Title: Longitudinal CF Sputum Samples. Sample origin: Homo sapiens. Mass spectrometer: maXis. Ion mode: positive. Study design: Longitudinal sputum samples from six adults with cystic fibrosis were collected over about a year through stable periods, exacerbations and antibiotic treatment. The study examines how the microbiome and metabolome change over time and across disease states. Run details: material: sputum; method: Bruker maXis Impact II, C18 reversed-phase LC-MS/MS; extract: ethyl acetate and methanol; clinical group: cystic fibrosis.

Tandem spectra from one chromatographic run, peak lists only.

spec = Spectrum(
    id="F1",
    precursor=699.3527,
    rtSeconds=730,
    peak_list={
    95.079: 87,
    111.080: 103,
    123.037: 391,
    123.114: 112,
    137.055: 194,
    179.066: 84,
    181.084: 154,
    184.072: 325,
    193.083: 85,
    195.100: 92,
    209.078: 103,
    223.097: 103,
    253.108: 112,
    255.126: 113,
    265.254: 104,
    267.122: 190,
    279.122: 91,
    279.270: 88,
    313.161: 96,
    323.144: 80,
    329.155: 162,
    339.291: 1000,
    340.298: 135,
    341.157: 118,
    355.175: 82,
    364.263: 191,
    381.186: 103,
    393.188: 128
}
)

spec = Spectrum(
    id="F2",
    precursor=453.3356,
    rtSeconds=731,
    peak_list={
    121.059: 79,
    123.038: 140,
    137.058: 30,
    163.071: 31,
    181.079: 33,
    187.036: 1000,
    188.037: 103,
    193.080: 69,
    195.098: 31,
    207.098: 51,
    209.077: 59,
    237.109: 36,
    267.122: 66,
    453.337: 80
}
)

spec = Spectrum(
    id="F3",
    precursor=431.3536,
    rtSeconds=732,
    peak_list={
    109.100: 58,
    121.058: 46,
    121.097: 71,
    123.037: 77,
    137.056: 68,
    137.091: 61,
    149.093: 175,
    151.070: 158,
    163.110: 202,
    164.114: 83,
    165.089: 1000,
    166.093: 122,
    167.067: 101,
    175.110: 59,
    177.090: 227,
    181.082: 56,
    189.091: 56,
    191.064: 58,
    191.107: 158,
    193.080: 60,
    201.126: 50,
    205.121: 184,
    219.137: 119,
    221.120: 72,
    233.151: 57,
    375.239: 48,
    429.369: 66,
    431.351: 99
}
)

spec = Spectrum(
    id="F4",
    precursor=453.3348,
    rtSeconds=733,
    peak_list={
    83.082: 56,
    121.057: 120,
    123.038: 384,
    155.068: 94,
    165.089: 62,
    177.088: 59,
    181.084: 164,
    187.035: 1000,
    188.033: 103,
    193.083: 125,
    205.082: 75,
    207.092: 100,
    209.078: 122,
    211.093: 61,
    223.091: 111,
    235.088: 56,
    235.133: 80,
    237.109: 167,
    239.086: 75,
    251.124: 192,
    253.140: 62,
    265.106: 79,
    265.137: 65,
    267.124: 86,
    311.151: 56,
    323.151: 69,
    323.179: 59,
    451.232: 114
}
)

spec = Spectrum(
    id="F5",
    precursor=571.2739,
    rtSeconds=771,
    peak_list={
    121.058: 232,
    123.039: 1000,
    123.076: 184,
    137.056: 796,
    165.051: 232,
    179.068: 253,
    181.083: 768,
    183.061: 215,
    193.084: 340,
    195.097: 378,
    197.077: 285,
    209.075: 314,
    221.114: 318,
    223.088: 198,
    237.110: 202,
    251.125: 316,
    253.103: 304,
    253.142: 224,
    255.123: 384,
    267.119: 259,
    281.137: 186,
    293.167: 226,
    295.153: 321,
    309.164: 205,
    323.146: 274,
    329.156: 336,
    569.285: 198,
    569.491: 466
}
)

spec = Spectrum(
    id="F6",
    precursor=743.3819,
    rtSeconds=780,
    peak_list={
    121.060: 87,
    123.038: 368,
    137.054: 262,
    181.083: 223,
    183.059: 138,
    184.072: 1000,
    193.082: 181,
    195.099: 164,
    197.078: 123,
    209.078: 130,
    223.093: 145,
    237.110: 120,
    251.126: 91,
    253.104: 151,
    255.121: 157,
    265.143: 88,
    267.116: 132,
    293.175: 96,
    295.152: 102,
    311.149: 89,
    329.163: 118,
    381.186: 95,
    383.194: 125,
    385.184: 180,
    387.200: 113,
    605.553: 204,
    739.609: 89,
    741.561: 88
}
)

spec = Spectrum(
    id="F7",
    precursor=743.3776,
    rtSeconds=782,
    peak_list={
    123.037: 321,
    137.055: 213,
    179.104: 105,
    181.081: 143,
    183.062: 109,
    184.072: 1000,
    193.081: 138,
    195.097: 218,
    197.077: 196,
    207.096: 100,
    223.094: 125,
    237.107: 166,
    253.105: 146,
    255.122: 264,
    267.121: 118,
    269.139: 102,
    293.136: 116,
    295.156: 112,
    311.152: 90,
    365.195: 102,
    383.171: 127,
    383.200: 125,
    385.185: 191,
    387.203: 111,
    399.203: 105,
    425.212: 103,
    439.230: 99,
    605.554: 255
}
)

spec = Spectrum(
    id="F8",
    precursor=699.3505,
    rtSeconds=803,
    peak_list={
    121.059: 83,
    123.038: 209,
    137.054: 251,
    181.082: 85,
    184.072: 1000,
    193.081: 103,
    195.096: 162,
    197.077: 95,
    207.097: 79,
    209.079: 153,
    221.112: 78,
    223.089: 153,
    253.141: 77,
    255.122: 200,
    267.119: 172,
    295.150: 122,
    307.153: 84,
    313.162: 100,
    321.170: 104,
    329.157: 110,
    335.186: 86,
    339.287: 128,
    341.157: 103,
    355.173: 83,
    369.187: 93,
    385.181: 100,
    397.179: 87,
    697.615: 127
}
)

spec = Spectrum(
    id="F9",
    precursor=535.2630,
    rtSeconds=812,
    peak_list={
    123.039: 229,
    137.055: 125,
    149.094: 47,
    163.070: 52,
    165.051: 48,
    177.089: 111,
    179.062: 53,
    181.081: 73,
    193.082: 136,
    197.081: 59,
    209.075: 64,
    221.116: 62,
    235.131: 79,
    237.109: 114,
    251.126: 57,
    279.120: 132,
    281.138: 73,
    281.301: 142,
    282.281: 1000,
    283.280: 114,
    293.136: 81,
    299.309: 82,
    307.150: 57,
    349.167: 48,
    363.285: 50,
    532.404: 53,
    533.271: 59,
    533.388: 81
}
)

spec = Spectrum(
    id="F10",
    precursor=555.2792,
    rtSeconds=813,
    peak_list={
    121.060: 261,
    123.040: 1000,
    137.055: 355,
    163.071: 175,
    165.051: 262,
    179.066: 233,
    181.081: 386,
    183.061: 180,
    193.081: 334,
    195.098: 300,
    197.073: 277,
    207.097: 151,
    209.077: 277,
    211.092: 208,
    221.116: 217,
    223.095: 215,
    237.110: 362,
    239.086: 157,
    251.125: 294,
    253.104: 206,
    253.140: 150,
    255.121: 244,
    279.121: 195,
    279.164: 161,
    297.137: 160,
    311.147: 181,
    313.167: 289,
    351.178: 156
}
)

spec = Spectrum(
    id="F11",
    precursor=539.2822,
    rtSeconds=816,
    peak_list={
    121.059: 85,
    123.037: 195,
    137.055: 89,
    177.086: 34,
    179.066: 62,
    181.080: 97,
    193.082: 54,
    195.098: 68,
    207.101: 33,
    209.076: 69,
    223.090: 42,
    235.131: 86,
    237.110: 57,
    249.145: 38,
    251.125: 56,
    255.121: 46,
    267.127: 32,
    279.117: 73,
    281.295: 78,
    282.279: 1000,
    283.282: 193,
    293.134: 118,
    293.172: 34,
    295.152: 127,
    299.306: 91,
    311.144: 33,
    323.146: 38,
    537.266: 33
}
)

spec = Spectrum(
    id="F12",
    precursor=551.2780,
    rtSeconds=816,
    peak_list={
    123.038: 1000,
    137.054: 504,
    163.071: 256,
    165.047: 232,
    165.087: 214,
    177.084: 207,
    179.106: 333,
    181.082: 589,
    193.085: 478,
    195.097: 393,
    209.079: 367,
    211.093: 212,
    221.113: 243,
    223.091: 230,
    233.115: 289,
    235.129: 251,
    249.120: 264,
    251.091: 246,
    251.126: 341,
    267.120: 225,
    277.146: 227,
    279.119: 372,
    293.132: 313,
    295.150: 310,
    307.155: 328,
    309.136: 310,
    309.165: 357,
    313.161: 297
}
)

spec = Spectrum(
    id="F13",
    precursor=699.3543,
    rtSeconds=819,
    peak_list={
    121.059: 93,
    123.037: 215,
    137.055: 83,
    179.064: 83,
    181.081: 121,
    184.073: 1000,
    185.075: 84,
    195.096: 85,
    197.078: 119,
    209.078: 144,
    221.116: 87,
    223.096: 63,
    237.113: 118,
    251.124: 112,
    253.103: 71,
    255.122: 205,
    311.149: 105,
    313.162: 94,
    323.150: 71,
    329.152: 141,
    337.159: 73,
    339.170: 69,
    341.158: 106,
    381.198: 69,
    385.189: 77,
    395.180: 81,
    423.196: 73,
    697.621: 80
}
)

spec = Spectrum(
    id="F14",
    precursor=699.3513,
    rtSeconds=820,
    peak_list={
    121.060: 107,
    123.038: 278,
    137.053: 206,
    183.059: 104,
    184.071: 1000,
    193.079: 94,
    195.099: 107,
    197.076: 76,
    209.077: 153,
    237.115: 162,
    253.141: 95,
    255.119: 205,
    267.122: 137,
    291.157: 75,
    295.146: 71,
    309.169: 98,
    325.156: 69,
    329.159: 113,
    337.164: 110,
    339.290: 90,
    341.160: 110,
    351.179: 72,
    367.178: 87,
    369.188: 83,
    383.199: 124,
    385.180: 95,
    397.185: 92,
    697.615: 102
}
)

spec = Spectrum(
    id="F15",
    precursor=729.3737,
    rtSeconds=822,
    peak_list={
    123.038: 132,
    181.084: 59,
    183.063: 54,
    193.083: 58,
    197.079: 49,
    209.079: 94,
    221.117: 47,
    223.096: 77,
    237.108: 80,
    253.104: 49,
    255.123: 65,
    267.119: 39,
    295.151: 56,
    309.140: 47,
    313.162: 61,
    323.147: 43,
    337.275: 62,
    339.291: 40,
    353.162: 66,
    369.197: 56,
    369.230: 40,
    383.205: 46,
    542.489: 59,
    543.492: 74,
    666.481: 37,
    685.436: 1000,
    686.441: 524,
    687.441: 117
}
)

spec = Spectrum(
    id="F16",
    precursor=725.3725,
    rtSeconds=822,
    peak_list={
    109.097: 35,
    121.059: 37,
    123.039: 64,
    137.057: 64,
    195.101: 39,
    197.077: 30,
    209.080: 35,
    211.095: 40,
    223.098: 43,
    237.109: 44,
    253.140: 44,
    255.118: 58,
    267.122: 44,
    337.275: 36,
    365.191: 56,
    369.192: 36,
    381.191: 41,
    495.273: 40,
    542.492: 88,
    666.488: 40,
    685.437: 1000,
    686.445: 487,
    687.445: 100
}
)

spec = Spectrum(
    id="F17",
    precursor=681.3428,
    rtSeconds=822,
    peak_list={
    123.039: 592,
    137.056: 366,
    179.066: 249,
    181.083: 372,
    193.083: 226,
    209.077: 278,
    223.095: 234,
    235.132: 222,
    237.103: 232,
    251.126: 335,
    255.121: 234,
    267.123: 412,
    309.135: 207,
    321.167: 195,
    323.147: 215,
    325.161: 408,
    337.158: 215,
    365.170: 199,
    367.172: 213,
    381.189: 272,
    439.209: 285,
    495.270: 1000,
    496.271: 240,
    551.327: 938,
    552.331: 368,
    607.396: 533,
    608.401: 238,
    663.461: 226
}
)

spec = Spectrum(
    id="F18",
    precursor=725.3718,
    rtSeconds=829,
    peak_list={
    123.039: 237,
    137.053: 210,
    193.085: 97,
    197.080: 83,
    207.095: 83,
    209.076: 108,
    237.112: 89,
    239.088: 84,
    253.105: 89,
    255.121: 112,
    267.123: 90,
    309.165: 88,
    311.144: 84,
    313.160: 100,
    323.142: 101,
    325.160: 128,
    329.163: 84,
    337.158: 83,
    339.155: 86,
    365.190: 101,
    367.177: 107,
    377.232: 81,
    409.182: 96,
    542.488: 244,
    543.492: 100,
    666.486: 150,
    685.437: 1000,
    686.448: 412
}
)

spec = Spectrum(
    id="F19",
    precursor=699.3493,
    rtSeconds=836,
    peak_list={
    123.039: 207,
    137.055: 127,
    163.069: 59,
    165.052: 66,
    177.088: 100,
    181.082: 98,
    183.061: 104,
    184.072: 1000,
    191.069: 55,
    193.085: 81,
    195.095: 87,
    197.076: 88,
    209.077: 137,
    211.094: 87,
    223.093: 61,
    237.114: 134,
    263.120: 57,
    267.122: 96,
    269.137: 100,
    311.145: 58,
    323.146: 80,
    325.163: 59,
    329.160: 73,
    339.291: 98,
    341.156: 78,
    353.202: 67,
    367.171: 68,
    383.166: 58
}
)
